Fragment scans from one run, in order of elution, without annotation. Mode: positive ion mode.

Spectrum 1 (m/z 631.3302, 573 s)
142.9417 , 0.26; 158.9627 , 0.33; 226.9493 , 0.48; 235.1279 , 0.25; 288.1526 , 0.27; 342.3248 , 0.29; 362.9266 , 1.00; 424.9129 , 0.34; 430.9095 , 0.29; 487.4016 , 0.25; 531.5402 , 0.26; 598.3973 , 0.40; 628.4478 , 0.38; 629.4520 , 0.62

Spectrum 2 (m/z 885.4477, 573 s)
200.9540 , 0.68; 226.9512 , 0.98; 242.9261 , 1.00; 264.9226 , 0.58; 270.9808 , 0.58; 437.1517 , 0.60; 487.3885 , 0.58; 493.2882 , 0.59; 526.3964 , 0.70; 545.2803 , 0.59; 597.4085 , 0.58; 809.9335 , 0.66; 882.4834 , 0.75; 882.6196 , 0.59

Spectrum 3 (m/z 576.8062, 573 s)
131.0073 , 0.35; 174.0440 , 0.27; 327.2026 , 0.33; 478.8340 , 0.27; 531.3476 , 0.43; 540.3195 , 0.29; 542.7046 , 0.34; 555.3486 , 0.34; 565.8877 , 0.30; 569.5098 , 0.30; 573.2625 , 0.29; 573.4196 , 1.00; 573.8964 , 0.40; 574.4089 , 0.68

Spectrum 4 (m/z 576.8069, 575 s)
158.9625 , 0.27; 181.1071 , 0.22; 226.9569 , 0.25; 227.2047 , 0.21; 232.1198 , 0.28; 254.1363 , 0.21; 284.8416 , 0.21; 303.8574 , 0.24; 415.2216 , 0.20; 540.3331 , 0.20; 541.3697 , 0.21; 573.4249 , 1.00; 573.6812 , 0.22; 574.4191 , 0.61

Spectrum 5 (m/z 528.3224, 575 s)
140.8958 , 0.84; 158.9633 , 0.89; 171.1396 , 0.96; 226.9560 , 0.75; 356.1716 , 0.95; 430.3714 , 0.98; 458.6857 , 0.98; 462.8929 , 0.86; 524.3525 , 0.91; 524.8623 , 0.93; 525.3695 , 1.00; 526.3195 , 0.82; 526.3749 , 0.73; 526.6124 , 0.75

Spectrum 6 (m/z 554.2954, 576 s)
142.9365 , 0.89; 203.0320 , 0.89; 221.1403 , 0.98; 227.0904 , 0.83; 252.9130 , 0.83; 254.1391 , 0.80; 312.2902 , 0.78; 347.2823 , 0.78; 386.1891 , 0.80; 519.8279 , 0.80; 543.3847 , 0.98; 551.3848 , 0.97; 551.6179 , 1.00; 551.8867 , 0.84

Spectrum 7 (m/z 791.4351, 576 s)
216.1399 , 1.00; 216.1841 , 0.07; 217.1455 , 0.18; 218.1370 , 0.07; 226.9515 , 0.08; 341.2718 , 0.07; 402.8068 , 0.07; 581.3661 , 0.20; 582.3774 , 0.08; 607.3800 , 0.23; 727.5479 , 0.08; 787.5111 , 0.06; 788.8741 , 0.07; 789.5085 , 0.06

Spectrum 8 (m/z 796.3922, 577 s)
216.1421 , 0.31; 283.1247 , 0.19; 291.1492 , 0.20; 581.3647 , 0.46; 582.3585 , 0.20; 591.4938 , 0.19; 593.8093 , 0.23; 607.3793 , 1.00; 607.8068 , 0.23; 608.3835 , 0.45; 736.4901 , 0.24; 779.5438 , 0.29; 793.5163 , 0.46; 794.5103 , 0.22

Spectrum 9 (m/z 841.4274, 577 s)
175.0322 , 0.58; 226.9473 , 0.80; 229.1403 , 0.74; 309.1768 , 0.60; 325.1693 , 0.77; 367.2316 , 0.67; 467.3171 , 0.60; 543.2407 , 0.94; 544.2581 , 0.81; 566.9067 , 0.83; 652.4266 , 0.99; 838.0273 , 1.00; 838.6495 , 0.67; 839.5810 , 0.70

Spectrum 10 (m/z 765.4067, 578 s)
201.1597 , 0.15; 237.2233 , 0.13; 288.9211 , 0.11; 311.2552 , 0.25; 352.8409 , 0.10; 395.6511 , 0.10; 495.2899 , 0.50; 496.2926 , 0.22; 498.8997 , 0.11; 509.2750 , 0.11; 511.2867 , 0.24; 747.5493 , 0.11; 762.4807 , 0.11; 763.4930 , 1.00

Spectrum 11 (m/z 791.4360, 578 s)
160.0061 , 0.26; 160.0816 , 0.26; 212.9985 , 0.27; 216.1404 , 1.00; 217.1480 , 0.39; 238.9170 , 0.25; 311.2585 , 0.47; 378.2848 , 0.26; 495.2929 , 0.28; 539.2903 , 0.29; 581.3600 , 0.39; 607.3821 , 0.56; 710.4025 , 0.39; 737.5077 , 0.30

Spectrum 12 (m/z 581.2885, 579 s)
148.1191 , 0.57; 149.1112 , 0.68; 199.1022 , 0.75; 201.1113 , 0.87; 269.1920 , 0.47; 284.2108 , 0.50; 295.2325 , 0.55; 311.2597 , 0.75; 325.2363 , 0.58; 326.2360 , 0.77; 527.7667 , 0.51; 561.4553 , 1.00; 563.3536 , 0.74; 564.3691 , 0.50

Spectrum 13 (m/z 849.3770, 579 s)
259.0771 , 0.21; 299.0712 , 0.17; 495.2895 , 0.22; 511.2538 , 0.19; 528.2929 , 0.13; 535.2847 , 0.36; 567.3129 , 0.71; 568.3159 , 0.22; 587.4518 , 0.13; 781.5082 , 1.00; 782.5061 , 0.34; 803.4891 , 0.27; 804.4893 , 0.19; 813.4786 , 0.14

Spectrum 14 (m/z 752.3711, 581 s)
216.1369 , 0.12; 397.1411 , 0.11; 469.2714 , 0.12; 537.3375 , 0.45; 563.3551 , 0.38; 564.3596 , 0.15; 625.3535 , 0.71; 626.3567 , 0.20; 692.4718 , 0.11; 709.3771 , 1.00; 710.3817 , 0.51; 711.3798 , 0.60; 712.3797 , 0.36; 713.3796 , 0.18

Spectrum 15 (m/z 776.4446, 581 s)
185.0431 , 0.16; 301.0876 , 0.11; 309.2366 , 0.11; 311.2581 , 0.28; 357.1524 , 0.29; 429.1705 , 0.12; 431.3148 , 0.14; 495.2920 , 0.42; 511.2466 , 0.17; 567.3145 , 1.00; 568.3281 , 0.11; 581.3298 , 0.11; 609.3638 , 0.13; 763.4944 , 0.26

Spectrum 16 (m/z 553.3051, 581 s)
117.9579 , 0.41; 183.0350 , 0.53; 185.1327 , 0.46; 285.2410 , 0.61; 288.9333 , 0.52; 309.1351 , 0.41; 416.8779 , 0.50; 423.2193 , 0.46; 427.0142 , 0.53; 498.3034 , 0.42; 550.6326 , 0.71; 551.3481 , 1.00; 551.3952 , 1.00; 551.6111 , 0.44

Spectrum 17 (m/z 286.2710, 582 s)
103.0708 , 0.54; 111.0788 , 0.74; 158.8883 , 0.57; 159.1517 , 0.53; 195.2049 , 0.60; 216.2081 , 0.76; 222.0014 , 0.59; 223.2394 , 0.54; 230.2262 , 0.70; 269.2476 , 0.50; 284.2960 , 1.00

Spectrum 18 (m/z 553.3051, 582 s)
173.1579 , 0.38; 223.2037 , 0.37; 243.1743 , 0.40; 263.1153 , 0.43; 311.2133 , 0.36; 329.2408 , 0.56; 354.1471 , 0.40; 355.1888 , 0.40; 399.2160 , 0.46; 440.8664 , 0.37; 511.5604 , 0.41; 551.3262 , 1.00; 551.3912 , 0.41; 551.6149 , 0.42

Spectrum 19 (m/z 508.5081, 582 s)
97.1016 , 0.65; 120.9941 , 0.65; 140.0023 , 0.65; 142.9383 , 0.74; 170.1443 , 0.55; 232.1322 , 0.60; 256.2596 , 0.72; 284.2913 , 1.00; 301.1238 , 0.72; 311.2995 , 0.58; 312.3052 , 0.69; 355.1626 , 0.59; 413.2863 , 0.55; 473.3159 , 0.58

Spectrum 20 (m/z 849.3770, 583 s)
259.0788 , 0.42; 299.0709 , 0.27; 357.1510 , 0.22; 431.3102 , 0.23; 495.2885 , 0.22; 527.2817 , 0.17; 535.2816 , 0.54; 567.3123 , 0.89; 568.3130 , 0.29; 715.3594 , 0.16; 781.5056 , 1.00; 782.5065 , 0.68; 803.4866 , 0.31; 804.4916 , 0.19

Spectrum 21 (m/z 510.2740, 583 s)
142.9441 , 0.07; 256.2589 , 0.09; 325.1113 , 0.07; 403.9550 , 0.05; 408.7724 , 0.06; 413.2137 , 0.08; 433.3660 , 0.07; 462.2047 , 0.05; 478.7645 , 0.06; 499.3482 , 0.08; 499.8527 , 0.07; 507.4555 , 0.07; 508.3419 , 0.06; 508.5771 , 1.00

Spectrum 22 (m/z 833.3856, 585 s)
216.1494 , 0.14; 226.9513 , 0.20; 299.0747 , 0.14; 313.2736 , 0.10; 349.2242 , 0.13; 495.2869 , 0.23; 511.2925 , 0.14; 587.4625 , 0.10; 765.5078 , 1.00; 766.5117 , 0.73; 767.5105 , 0.20; 813.4847 , 0.13; 814.4781 , 0.11; 831.5184 , 0.13

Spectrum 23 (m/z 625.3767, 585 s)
195.1131 , 0.66; 223.0669 , 0.92; 226.9500 , 0.66; 237.1642 , 0.66; 306.9001 , 0.97; 311.2538 , 0.74; 340.3505 , 0.77; 430.9251 , 0.79; 457.3446 , 0.92; 493.3808 , 0.79; 529.8165 , 0.97; 577.5245 , 0.66; 584.3250 , 1.00; 623.3318 , 0.81

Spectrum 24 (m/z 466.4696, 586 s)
122.0557 , 0.84; 170.9966 , 0.92; 214.2550 , 0.96; 221.1394 , 1.00; 259.9071 , 0.86; 268.9928 , 0.80; 270.3198 , 0.94; 319.9759 , 0.78; 330.1569 , 0.98; 364.0103 , 0.82; 407.3370 , 0.90; 451.3517 , 0.84; 451.6725 , 0.82; 463.3557 , 0.98

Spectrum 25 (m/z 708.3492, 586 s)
173.0714 , 0.12; 216.1369 , 0.17; 243.7237 , 0.12; 450.2828 , 0.12; 493.3127 , 1.00; 494.3077 , 0.31; 495.3182 , 0.14; 519.3318 , 0.42; 520.3271 , 0.16; 649.4641 , 0.16; 663.9248 , 0.11; 704.4832 , 0.21; 705.4774 , 0.12; 706.4954 , 0.13

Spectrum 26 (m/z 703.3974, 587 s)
99.0820 , 0.24; 154.0695 , 0.22; 158.9675 , 0.24; 216.1426 , 1.00; 226.9493 , 0.38; 233.2035 , 0.26; 313.2665 , 0.23; 362.9286 , 0.27; 430.9137 , 0.37; 493.3153 , 0.30; 498.8898 , 0.22; 519.3268 , 0.34; 701.3860 , 0.39; 701.4202 , 0.22

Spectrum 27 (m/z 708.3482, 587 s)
98.1060 , 0.35; 217.1423 , 0.62; 217.7614 , 0.39; 218.1385 , 0.61; 340.6589 , 0.37; 413.2876 , 0.37; 493.3145 , 1.00; 494.5541 , 0.62; 519.3270 , 0.90; 562.0363 , 0.37; 573.4628 , 0.39; 671.4262 , 0.40; 687.4767 , 0.45; 704.7662 , 0.37

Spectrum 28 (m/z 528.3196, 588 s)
135.1133 , 0.58; 177.1129 , 0.67; 186.8885 , 0.71; 226.9560 , 1.00; 320.6810 , 0.70; 347.8320 , 0.58; 391.2428 , 0.59; 392.3968 , 0.58; 392.9409 , 0.59; 395.7306 , 0.73; 423.1578 , 0.65; 495.3761 , 0.85; 508.4999 , 0.59; 521.3546 , 0.65

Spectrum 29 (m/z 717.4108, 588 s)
95.0789 , 0.80; 226.9554 , 0.94; 252.2056 , 0.86; 285.2455 , 0.86; 362.2055 , 0.88; 365.0931 , 1.00; 547.3682 , 0.90; 645.4592 , 0.96; 647.4525 , 0.78; 683.5661 , 0.80; 690.5184 , 0.80; 714.5033 , 0.82; 715.6025 , 0.88; 715.7964 , 0.78

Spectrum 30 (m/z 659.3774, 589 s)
126.0961 , 0.57; 187.1117 , 0.54; 232.8877 , 0.45; 252.8789 , 0.46; 327.2423 , 0.52; 375.2035 , 0.55; 415.2831 , 0.50; 503.9474 , 0.61; 620.3071 , 0.48; 622.8917 , 0.49; 656.9330 , 0.54; 657.3536 , 1.00; 657.4583 , 0.63; 657.5512 , 0.70

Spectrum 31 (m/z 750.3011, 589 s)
226.9488 , 0.07; 313.2879 , 0.05; 494.5797 , 0.05; 655.3226 , 0.05; 677.6126 , 0.04; 693.3420 , 0.06; 696.3464 , 0.04; 709.3779 , 1.00; 710.3815 , 0.36; 711.3751 , 0.28; 712.3806 , 0.23; 713.4024 , 0.05; 747.5859 , 0.06; 747.8470 , 0.07

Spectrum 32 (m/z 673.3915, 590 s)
185.1331 , 0.69; 273.2297 , 0.69; 283.2529 , 0.67; 301.8949 , 0.71; 375.2607 , 0.71; 431.2319 , 0.65; 489.2978 , 0.69; 543.2296 , 0.61; 606.3135 , 0.83; 636.3884 , 0.67; 670.3754 , 1.00; 670.8809 , 0.88; 671.3839 , 0.75; 671.8801 , 0.86

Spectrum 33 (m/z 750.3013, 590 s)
107.0849 , 0.04; 216.1588 , 0.04; 223.1150 , 0.04; 226.9552 , 0.03; 239.9338 , 0.04; 285.2255 , 0.03; 693.3501 , 0.09; 695.3505 , 0.06; 709.3781 , 1.00; 710.3818 , 0.28; 711.3790 , 0.44; 712.3780 , 0.21; 713.3896 , 0.06; 746.8578 , 0.05

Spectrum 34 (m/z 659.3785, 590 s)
163.1506 , 0.56; 215.0514 , 0.65; 216.1429 , 1.00; 248.1944 , 0.52; 285.0877 , 0.57; 337.2127 , 0.54; 395.3121 , 0.61; 442.8582 , 0.52; 456.8288 , 0.76; 463.2541 , 0.55; 475.3102 , 0.60; 524.8237 , 0.61; 636.3433 , 0.64; 657.4628 , 0.95

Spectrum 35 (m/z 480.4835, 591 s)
148.0419 , 0.77; 154.0699 , 0.68; 165.1211 , 0.83; 169.0640 , 0.83; 177.1133 , 1.00; 225.2272 , 0.66; 267.2862 , 0.85; 293.9887 , 0.68; 306.8590 , 0.89; 309.1674 , 0.72; 372.9720 , 0.89; 414.1168 , 0.75; 465.3335 , 0.79; 477.4209 , 0.83

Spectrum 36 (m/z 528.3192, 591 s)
353.8034 , 0.51; 378.1236 , 0.49; 411.2791 , 0.53; 486.2480 , 0.45; 525.2814 , 1.00; 525.3934 , 0.28; 525.6080 , 0.79; 525.8361 , 0.59

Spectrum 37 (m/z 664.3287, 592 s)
108.0859 , 0.20; 216.1382 , 0.23; 239.7304 , 0.15; 266.1650 , 0.14; 449.2859 , 0.64; 449.3284 , 0.15; 450.2875 , 0.32; 475.3036 , 1.00; 476.3024 , 0.19; 576.3024 , 0.16; 631.7236 , 0.17; 660.4784 , 0.30; 661.4800 , 0.31; 662.5940 , 0.15

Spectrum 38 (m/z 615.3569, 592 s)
186.1470 , 0.57; 262.2128 , 0.57; 292.1492 , 0.51; 302.1161 , 0.51; 311.2585 , 0.92; 331.1671 , 0.91; 356.1276 , 0.51; 384.3123 , 0.58; 403.3839 , 0.51; 558.4723 , 0.56; 593.4670 , 0.59; 611.9413 , 0.55; 613.3350 , 0.83; 613.4285 , 1.00

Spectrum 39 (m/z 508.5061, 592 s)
99.0882 , 0.49; 116.1069 , 0.54; 202.0362 , 0.60; 226.9505 , 0.47; 234.8904 , 0.52; 244.1314 , 0.53; 256.2595 , 0.67; 257.2679 , 0.47; 284.2928 , 0.61; 306.8924 , 0.49; 372.1730 , 0.70; 479.7758 , 0.66; 506.4669 , 1.00; 506.5434 , 0.56

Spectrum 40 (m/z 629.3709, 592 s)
115.1057 , 0.83; 185.1304 , 1.00; 294.9413 , 0.72; 311.2104 , 0.67; 333.2743 , 0.70; 342.9073 , 0.67; 357.1572 , 0.77; 443.9098 , 0.77; 481.8046 , 0.70; 598.3876 , 0.70; 598.8939 , 1.00; 612.5420 , 0.80; 615.4460 , 0.67; 627.5309 , 0.78

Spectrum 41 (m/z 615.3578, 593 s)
227.1757 , 0.78; 278.9066 , 0.65; 282.3064 , 0.64; 333.1985 , 0.64; 390.2335 , 0.63; 433.2678 , 0.54; 446.5303 , 0.54; 563.5065 , 0.68; 579.5081 , 0.63; 581.1283 , 0.75; 611.9127 , 0.65; 613.3514 , 0.80; 613.4229 , 0.55; 613.4741 , 1.00

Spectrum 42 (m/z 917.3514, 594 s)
226.9509 , 0.14; 357.1517 , 0.09; 431.1457 , 0.10; 495.2901 , 0.25; 509.2740 , 0.13; 651.3726 , 0.63; 652.3725 , 0.32; 763.4946 , 0.12; 764.4875 , 0.11; 781.5048 , 1.00; 782.5103 , 0.28; 783.5081 , 0.24; 853.4681 , 0.14; 898.0419 , 0.12

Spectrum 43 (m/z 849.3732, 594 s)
535.2852 , 0.46; 587.4637 , 0.63; 588.4641 , 0.30; 603.4590 , 0.33; 651.3693 , 0.79; 652.3769 , 0.32; 781.5037 , 1.00; 782.5103 , 0.63; 803.4832 , 0.53; 813.4825 , 0.77; 814.4844 , 0.62; 829.4736 , 0.53; 830.4749 , 0.26; 847.4830 , 0.26

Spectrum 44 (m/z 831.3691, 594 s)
495.3033 , 0.07; 496.3018 , 0.07; 509.2661 , 0.11; 511.2884 , 0.08; 587.4591 , 0.08; 603.4570 , 0.18; 605.4725 , 0.12; 763.4966 , 1.00; 764.5001 , 0.57; 765.5035 , 0.25; 766.5096 , 0.08; 767.5254 , 0.07; 815.4901 , 0.07; 829.5558 , 0.09

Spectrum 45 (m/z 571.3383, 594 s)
171.0052 , 0.49; 228.9579 , 0.49; 319.0953 , 0.49; 380.7174 , 0.47; 397.9840 , 0.54; 457.2192 , 0.49; 469.6627 , 0.49; 503.3822 , 0.50; 507.1348 , 0.47; 531.5333 , 0.44; 568.4443 , 0.51; 568.4965 , 0.44; 569.3049 , 1.00; 569.4124 , 0.97

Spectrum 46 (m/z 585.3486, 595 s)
108.0903 , 0.38; 265.1570 , 0.29; 286.2957 , 0.33; 287.1516 , 0.41; 313.1734 , 0.30; 336.3261 , 0.35; 453.4319 , 0.38; 554.8635 , 0.33; 576.0459 , 0.37; 582.3873 , 0.99; 582.5803 , 0.33; 582.9065 , 1.00; 583.4040 , 0.46; 583.4576 , 0.38

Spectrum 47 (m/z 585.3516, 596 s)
106.9162 , 0.21; 226.9447 , 0.17; 240.2269 , 0.17; 243.9388 , 0.22; 331.1493 , 0.17; 332.0624 , 0.18; 425.1836 , 0.19; 545.3282 , 0.29; 553.3824 , 0.21; 575.9113 , 0.18; 582.3986 , 0.90; 582.9000 , 1.00; 583.4078 , 0.35; 585.3470 , 0.24

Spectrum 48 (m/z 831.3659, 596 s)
495.2872 , 0.20; 509.2718 , 0.10; 587.4478 , 0.10; 587.4768 , 0.11; 588.5142 , 0.11; 604.4559 , 0.12; 763.4940 , 1.00; 764.4969 , 0.37; 765.5021 , 0.24; 766.5082 , 0.20; 785.4839 , 0.16; 786.4726 , 0.10; 813.4795 , 0.09; 829.5397 , 0.10

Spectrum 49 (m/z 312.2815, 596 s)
130.1233 , 0.56; 181.1614 , 0.59; 201.8582 , 0.58; 214.2153 , 0.52; 227.1786 , 0.49; 265.2765 , 1.00; 288.6805 , 0.62; 295.9539 , 0.76; 303.2172 , 0.59; 310.1269 , 0.59

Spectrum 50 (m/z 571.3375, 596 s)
226.9477 , 0.45; 243.1780 , 0.60; 263.1257 , 0.55; 270.2712 , 0.47; 307.1765 , 0.45; 320.8637 , 0.55; 401.1573 , 0.48; 531.5297 , 0.57; 537.9236 , 0.49; 539.8451 , 0.79; 540.3545 , 0.52; 568.5430 , 0.50; 569.3154 , 1.00; 569.4302 , 0.87

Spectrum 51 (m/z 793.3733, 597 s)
119.0911 , 0.20; 133.0974 , 0.19; 226.9542 , 0.30; 238.0941 , 0.20; 252.8804 , 0.20; 366.2354 , 0.19; 377.1915 , 0.19; 491.2584 , 0.33; 498.3137 , 0.27; 535.2776 , 0.33; 539.2887 , 0.32; 543.2885 , 0.25; 612.3793 , 0.20; 791.5298 , 1.00

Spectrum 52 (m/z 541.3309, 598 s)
119.0911 , 0.85; 167.1085 , 0.85; 257.2455 , 0.86; 311.1647 , 0.83; 325.1799 , 0.86; 404.9199 , 1.00; 473.7626 , 0.81; 483.5356 , 0.81; 492.5512 , 0.81; 493.3641 , 0.92; 507.3351 , 0.85; 510.3378 , 0.85; 524.4725 , 0.88; 538.5532 , 0.81

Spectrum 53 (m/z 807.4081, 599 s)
313.2699 , 0.32; 413.2641 , 0.91; 414.2618 , 0.43; 497.3054 , 0.42; 498.2997 , 0.28; 563.4644 , 0.34; 639.3696 , 0.28; 681.4142 , 1.00; 682.4189 , 0.36; 722.4447 , 0.31; 761.4728 , 0.74; 762.4886 , 0.33; 763.4818 , 0.32; 789.5159 , 0.34

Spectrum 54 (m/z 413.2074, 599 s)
93.0721 , 0.18; 165.0216 , 0.18; 181.0517 , 0.17; 207.2024 , 0.17; 217.0815 , 0.15; 222.1830 , 0.23; 257.0353 , 0.19; 301.1430 , 0.32; 302.1407 , 0.16; 306.8977 , 0.16; 327.1820 , 0.15; 387.1970 , 0.17; 410.4666 , 1.00; 411.4726 , 0.43

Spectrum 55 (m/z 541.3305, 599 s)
78.9326 , 0.53; 127.0367 , 0.51; 214.1481 , 0.59; 239.2380 , 0.69; 242.9486 , 0.61; 243.1750 , 0.59; 266.0550 , 0.47; 333.1694 , 0.56; 484.3111 , 0.51; 497.2909 , 1.00; 500.1502 , 0.76; 511.8096 , 0.48; 523.4120 , 0.48; 539.3886 , 0.60

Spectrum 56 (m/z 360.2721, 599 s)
123.0871 , 0.53; 158.9639 , 1.00; 171.0284 , 0.38; 186.1310 , 0.43; 199.8139 , 0.36; 226.9514 , 0.76; 242.8400 , 0.36; 254.7468 , 0.44; 264.1500 , 0.36; 287.0433 , 0.73; 289.1880 , 0.52; 299.2046 , 0.35; 302.1788 , 0.38; 337.7870 , 0.36

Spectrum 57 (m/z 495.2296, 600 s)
158.9650 , 1.00; 179.0044 , 0.28; 226.9531 , 0.55; 268.9728 , 0.33; 270.3134 , 0.28; 322.2206 , 0.31; 325.3140 , 0.31; 360.3244 , 0.79; 387.2685 , 0.29; 391.0013 , 0.28; 394.8034 , 0.28; 441.8931 , 0.33; 463.2730 , 0.35; 492.5501 , 0.44

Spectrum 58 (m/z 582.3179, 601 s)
205.1976 , 0.24; 206.1103 , 0.25; 226.9514 , 0.24; 289.1685 , 0.29; 311.2587 , 1.00; 371.1541 , 0.25; 390.7299 , 0.26; 548.8438 , 0.25; 561.4448 , 0.45; 562.1153 , 0.29; 562.4552 , 0.23; 580.2523 , 0.28; 580.4775 , 0.38; 582.3247 , 0.29

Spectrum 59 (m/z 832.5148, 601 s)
226.9512 , 0.11; 494.5680 , 0.08; 495.3003 , 1.00; 496.3027 , 0.35; 497.3036 , 0.12; 569.2188 , 0.06; 603.4556 , 0.10; 663.3843 , 0.06; 763.4998 , 0.18; 764.4970 , 0.14; 765.5043 , 0.14; 766.5211 , 0.07; 785.4844 , 0.06; 829.4833 , 0.08

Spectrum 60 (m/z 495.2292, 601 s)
129.0862 , 0.19; 158.9650 , 0.29; 188.0177 , 0.19; 220.9458 , 0.18; 226.9518 , 1.00; 242.2787 , 0.26; 270.3137 , 0.33; 326.8703 , 0.18; 350.1989 , 0.18; 360.3241 , 0.48; 361.3239 , 0.19; 362.9290 , 0.26; 386.2320 , 0.20; 493.5579 , 0.32

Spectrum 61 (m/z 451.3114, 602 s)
178.9887 , 0.20; 279.9087 , 0.17; 301.1397 , 0.17; 336.1483 , 0.19; 338.3452 , 0.22; 349.2798 , 0.18; 386.8579 , 0.19; 394.7525 , 0.18; 396.4345 , 0.20; 408.7952 , 0.19; 413.2668 , 1.00; 414.2952 , 0.20; 419.2366 , 0.18; 449.3578 , 0.18

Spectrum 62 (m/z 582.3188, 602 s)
149.1366 , 0.32; 183.1414 , 0.32; 187.1538 , 0.35; 220.2099 , 0.32; 250.2171 , 0.34; 272.2040 , 0.38; 301.2141 , 0.31; 311.2580 , 1.00; 312.2605 , 0.52; 325.2426 , 0.54; 378.9062 , 0.47; 493.4155 , 0.38; 561.4468 , 0.63; 573.4095 , 0.35

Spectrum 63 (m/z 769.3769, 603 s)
155.1223 , 0.14; 226.9523 , 0.54; 243.0840 , 0.15; 430.9126 , 0.17; 432.3880 , 0.18; 473.0815 , 0.15; 491.2626 , 0.90; 492.2643 , 0.51; 519.2919 , 1.00; 520.2916 , 0.27; 566.8851 , 0.25; 765.5103 , 0.57; 766.5182 , 0.50; 767.5228 , 0.51

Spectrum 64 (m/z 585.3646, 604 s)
93.0685 , 0.09; 109.1049 , 0.11; 226.9479 , 0.13; 307.2246 , 0.11; 335.2547 , 0.15; 356.2755 , 0.12; 582.3270 , 0.22; 582.4002 , 1.00; 582.4584 , 0.10; 582.8317 , 0.24; 582.9018 , 0.50; 583.3281 , 0.17; 583.4051 , 0.59; 583.8238 , 0.15

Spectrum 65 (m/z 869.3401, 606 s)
243.9487 , 0.11; 301.2185 , 0.11; 583.2468 , 0.17; 655.2648 , 0.13; 739.4048 , 0.13; 756.3568 , 0.14; 767.3578 , 1.00; 768.3636 , 0.32; 769.3588 , 0.34; 851.4487 , 0.14; 865.6285 , 0.11; 866.6203 , 0.20; 867.4445 , 0.12; 867.5743 , 0.13

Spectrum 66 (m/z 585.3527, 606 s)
121.0638 , 0.10; 163.1510 , 0.09; 213.1508 , 0.10; 226.9482 , 0.09; 356.2954 , 0.10; 370.3009 , 0.15; 501.3929 , 0.10; 548.3492 , 0.11; 582.3292 , 0.11; 582.3973 , 1.00; 582.8352 , 0.19; 582.8975 , 0.67; 583.3162 , 0.17; 583.4048 , 0.28

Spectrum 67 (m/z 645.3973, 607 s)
217.1613 , 0.52; 249.1856 , 0.44; 333.2104 , 0.42; 338.3551 , 0.42; 349.1866 , 0.50; 349.2572 , 0.66; 362.9201 , 0.45; 401.3142 , 0.57; 431.3040 , 0.43; 501.1045 , 0.45; 548.5131 , 0.43; 580.6121 , 0.45; 642.4503 , 0.74; 643.4448 , 1.00

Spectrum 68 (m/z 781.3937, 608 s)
226.9509 , 0.21; 277.1821 , 0.08; 309.2386 , 0.09; 311.2527 , 0.12; 495.2934 , 0.14; 497.3108 , 0.09; 567.3118 , 0.22; 651.3708 , 1.00; 652.3739 , 0.39; 653.3779 , 0.22; 681.4153 , 0.29; 777.5562 , 0.10; 779.5146 , 0.16; 779.5641 , 0.12

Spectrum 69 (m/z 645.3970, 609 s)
103.0654 , 0.42; 110.0146 , 0.38; 158.9645 , 0.61; 186.1071 , 0.40; 307.7847 , 0.44; 330.7487 , 0.52; 363.2122 , 0.41; 371.1505 , 0.43; 371.1850 , 0.42; 510.4211 , 0.41; 546.2367 , 0.43; 642.4545 , 0.87; 642.9102 , 0.40; 643.4321 , 1.00

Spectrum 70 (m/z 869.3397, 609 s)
226.9525 , 0.26; 269.2133 , 0.17; 430.9128 , 0.18; 515.1116 , 0.20; 530.5240 , 0.22; 583.2502 , 0.65; 584.2604 , 0.22; 595.2354 , 0.18; 655.2753 , 0.21; 767.3553 , 1.00; 768.3600 , 0.44; 851.4480 , 0.21; 865.6036 , 0.30; 867.6004 , 0.21

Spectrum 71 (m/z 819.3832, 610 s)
172.1312 , 0.56; 226.9531 , 0.81; 333.2462 , 0.67; 430.9176 , 0.87; 481.2881 , 1.00; 495.2927 , 0.57; 517.2794 , 0.73; 518.2764 , 0.59; 544.1962 , 0.62; 591.4976 , 0.57; 653.4493 , 0.56; 816.0732 , 0.67; 816.6278 , 0.78; 817.5814 , 0.76

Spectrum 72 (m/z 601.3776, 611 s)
135.0562 , 0.46; 173.1561 , 0.33; 204.1380 , 0.35; 211.0990 , 0.37; 226.9511 , 0.76; 263.1251 , 0.99; 345.1524 , 1.00; 488.3005 , 0.38; 557.5480 , 0.38; 598.7885 , 0.38; 598.8989 , 0.35; 599.1830 , 0.38; 599.4182 , 0.68; 599.8504 , 0.34

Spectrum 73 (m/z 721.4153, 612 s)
149.1022 , 0.37; 158.9593 , 0.62; 174.9359 , 0.39; 210.7522 , 0.50; 226.9525 , 1.00; 228.9520 , 0.40; 243.1817 , 0.44; 317.7746 , 0.40; 385.2430 , 0.40; 447.9016 , 0.40; 707.9694 , 0.43; 718.8133 , 0.73; 719.4911 , 0.69; 719.8232 , 0.58

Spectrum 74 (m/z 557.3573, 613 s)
90.9783 , 0.39; 142.9376 , 0.39; 353.8044 , 0.48; 420.9078 , 0.45; 423.9423 , 0.49; 461.3986 , 0.54; 513.1979 , 0.40; 513.3737 , 0.38; 524.7796 , 0.43; 553.3902 , 0.75; 554.3727 , 0.61; 554.8671 , 1.00; 555.3865 , 0.59; 555.8433 , 0.40

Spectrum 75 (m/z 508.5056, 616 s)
142.9479 , 0.59; 225.1087 , 0.51; 226.9515 , 0.94; 256.2640 , 1.00; 257.3145 , 0.56; 271.1528 , 0.55; 284.2885 , 0.61; 361.3261 , 0.51; 371.0392 , 0.50; 491.4293 , 0.49; 492.5432 , 0.49; 499.8403 , 0.55; 506.5773 , 0.49; 506.9207 , 0.49

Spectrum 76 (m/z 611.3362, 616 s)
129.0726 , 0.95; 135.0078 , 0.77; 136.0479 , 0.74; 147.9796 , 0.79; 202.9913 , 0.69; 214.1588 , 0.69; 336.9333 , 0.76; 427.2431 , 1.00; 573.4186 , 0.71; 577.8727 , 0.82; 577.9062 , 0.76; 609.0706 , 0.76; 609.3328 , 0.97; 609.4010 , 1.00

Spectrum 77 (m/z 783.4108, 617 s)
185.0453 , 0.16; 301.0941 , 0.13; 315.1032 , 0.13; 357.1520 , 0.17; 497.3074 , 0.32; 498.3126 , 0.19; 569.3290 , 1.00; 570.3296 , 0.38; 571.3335 , 0.10; 583.3423 , 0.15; 651.3641 , 0.21; 681.4244 , 0.10; 765.5118 , 0.09; 781.5071 , 0.13

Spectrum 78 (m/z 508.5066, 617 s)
142.9425 , 0.38; 184.8913 , 0.41; 216.0804 , 0.37; 256.2590 , 1.00; 257.2726 , 0.35; 257.2999 , 0.36; 292.7694 , 0.40; 306.8948 , 0.66; 366.2899 , 0.39; 440.7474 , 0.39; 444.1628 , 0.40; 462.1854 , 0.39; 491.4194 , 0.57; 506.4576 , 0.39

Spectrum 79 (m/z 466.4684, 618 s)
158.9721 , 1.00; 227.9535 , 0.95; 298.3075 , 0.82; 327.0999 , 0.89; 350.8016 , 0.91; 358.1593 , 0.82; 391.9695 , 0.98; 421.3428 , 0.89; 427.2796 , 0.93; 447.3093 , 0.80; 448.4033 , 0.73; 456.3434 , 0.91; 464.3075 , 0.77

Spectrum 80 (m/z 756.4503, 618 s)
158.9641 , 0.18; 305.1961 , 0.12; 318.2392 , 0.10; 388.1928 , 0.10; 445.2873 , 0.09; 498.9059 , 0.10; 524.2191 , 0.11; 623.4460 , 0.09; 655.4906 , 0.11; 696.3463 , 0.24; 711.3809 , 0.87; 712.3832 , 1.00; 713.3837 , 0.37; 754.4843 , 0.13

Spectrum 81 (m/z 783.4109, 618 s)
226.9485 , 0.16; 315.1058 , 0.15; 357.1498 , 0.32; 358.1590 , 0.17; 429.1689 , 0.31; 497.3022 , 0.37; 569.3269 , 1.00; 570.3305 , 0.51; 571.3291 , 0.15; 611.3788 , 0.13; 642.3961 , 0.12; 651.3665 , 0.14; 652.3674 , 0.12; 781.5044 , 0.17

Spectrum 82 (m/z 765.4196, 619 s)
111.0562 , 0.32; 111.0814 , 0.23; 135.1232 , 0.23; 226.9559 , 0.27; 239.2290 , 0.23; 259.0717 , 0.23; 263.1261 , 0.25; 291.1895 , 0.36; 359.2519 , 0.26; 430.9126 , 0.61; 495.2912 , 0.83; 522.5891 , 0.29; 694.8526 , 0.24; 763.4983 , 1.00

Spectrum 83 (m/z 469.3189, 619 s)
215.1278 , 0.11; 222.1535 , 0.12; 224.1301 , 0.14; 228.2358 , 0.16; 232.9069 , 0.13; 315.9786 , 0.11; 339.6513 , 0.13; 349.8554 , 0.14; 409.8528 , 0.13; 466.3158 , 0.48; 466.5344 , 1.00; 467.2810 , 0.15; 467.5370 , 0.66; 467.7887 , 0.12

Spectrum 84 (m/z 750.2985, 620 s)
226.9539 , 0.02; 494.5671 , 0.02; 653.3200 , 0.04; 693.3468 , 0.06; 695.3472 , 0.03; 709.3801 , 1.00; 710.3829 , 0.63; 710.4652 , 0.02; 710.5299 , 0.03; 711.3797 , 0.61; 712.3820 , 0.26; 713.3824 , 0.05; 747.8527 , 0.04; 748.5283 , 0.08

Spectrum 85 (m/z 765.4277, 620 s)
133.0980 , 0.16; 226.9527 , 0.50; 269.1774 , 0.18; 311.2562 , 0.24; 424.9102 , 0.17; 469.2868 , 0.26; 495.2917 , 0.25; 497.3102 , 0.45; 498.3126 , 0.20; 498.8972 , 0.20; 509.2641 , 0.39; 518.4272 , 0.17; 522.5962 , 0.20; 763.4923 , 1.00

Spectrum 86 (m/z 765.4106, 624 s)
226.9499 , 0.24; 243.0835 , 0.20; 293.2059 , 0.20; 362.9299 , 0.24; 495.2911 , 1.00; 496.3020 , 0.33; 497.3076 , 0.38; 498.3035 , 0.15; 511.2853 , 0.52; 523.5909 , 0.35; 634.8831 , 0.26; 761.5679 , 0.25; 763.4999 , 0.52; 763.5568 , 0.39

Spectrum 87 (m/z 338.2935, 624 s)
100.0752 , 0.75; 135.1161 , 0.51; 141.1257 , 0.58; 153.1724 , 0.56; 181.1535 , 0.71; 195.1750 , 0.56; 207.2082 , 0.52; 226.8669 , 0.58; 262.8871 , 0.63; 268.2601 , 0.54; 296.2931 , 0.56; 321.3115 , 1.00; 322.3217 , 0.57; 336.3222 , 0.57

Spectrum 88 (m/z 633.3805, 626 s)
158.9107 , 0.24; 226.8757 , 1.00; 227.8768 , 0.12; 254.8838 , 0.13; 294.8452 , 0.15; 362.8008 , 0.86; 394.0617 , 0.13; 430.7669 , 0.68; 498.7333 , 0.19; 630.2537 , 0.14; 631.1500 , 0.15; 631.2164 , 0.17; 631.2545 , 0.17; 631.7029 , 0.22

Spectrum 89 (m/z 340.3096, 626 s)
123.0723 , 0.14; 209.1594 , 0.16; 237.1960 , 0.21; 240.1594 , 0.16; 241.1557 , 0.13; 247.1584 , 0.16; 249.1736 , 0.13; 296.2349 , 0.13; 303.1955 , 0.34; 321.2086 , 0.51; 322.2011 , 0.13; 323.2197 , 0.15; 338.2278 , 1.00; 338.2957 , 0.13

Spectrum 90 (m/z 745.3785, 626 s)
127.0323 , 0.06; 226.8748 , 0.08; 307.1261 , 0.07; 311.1548 , 0.06; 313.1697 , 0.08; 314.1716 , 0.07; 430.7658 , 0.07; 439.1967 , 0.07; 495.1224 , 0.10; 563.2840 , 0.06; 564.2797 , 0.08; 693.1292 , 0.07; 709.1389 , 1.00; 710.1465 , 0.11

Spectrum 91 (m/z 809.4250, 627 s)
171.0520 , 0.35; 357.0271 , 0.40; 385.0136 , 0.39; 540.7113 , 0.43; 595.1411 , 0.98; 596.1432 , 0.51; 609.1489 , 0.46; 681.1834 , 1.00; 682.1874 , 0.44; 709.1336 , 0.37; 745.2374 , 0.65; 746.2333 , 0.41; 806.2381 , 0.35; 807.2701 , 0.74

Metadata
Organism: Cyanobacteria
Acquired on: maXis
Preparation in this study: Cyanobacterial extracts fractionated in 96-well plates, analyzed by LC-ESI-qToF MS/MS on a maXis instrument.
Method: LC-ESI-qToF MS/MS, maXis
Dataset: Cyanobacteria
